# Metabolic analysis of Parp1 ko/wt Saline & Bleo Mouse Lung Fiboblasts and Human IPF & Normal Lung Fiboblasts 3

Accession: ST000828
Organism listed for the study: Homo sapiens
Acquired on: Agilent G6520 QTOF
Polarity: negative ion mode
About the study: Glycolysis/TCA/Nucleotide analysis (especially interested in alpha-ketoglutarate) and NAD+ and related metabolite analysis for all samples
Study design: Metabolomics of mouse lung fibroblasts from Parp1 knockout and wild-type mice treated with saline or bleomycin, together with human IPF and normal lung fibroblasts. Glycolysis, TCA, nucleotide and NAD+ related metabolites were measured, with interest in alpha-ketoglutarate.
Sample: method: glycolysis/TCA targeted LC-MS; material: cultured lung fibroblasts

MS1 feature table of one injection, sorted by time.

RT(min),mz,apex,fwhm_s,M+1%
34.75,969.002,6.3e2,8,-
34.75,249.972,5.0e2,21,-
34.77,196.905,5.1e2,12,-
34.79,325.017,7.8e2,7,-
34.79,387.016,6.6e2,9,-
34.79,303.229,5.5e2,10,-
34.82,757.980,6.9e2,52,-
34.85,232.923,7.5e2,12,-
34.85,130.085,5.5e2,24,-
34.87,305.024,6.6e2,10,-
34.90,593.978,7.5e2,16,-
34.90,481.961,7.2e2,8,-
34.90,345.007,6.6e2,10,-
34.90,387.011,5.8e2,6,-
34.90,158.125,5.3e2,4,-
34.92,232.927,6.5e2,9,-
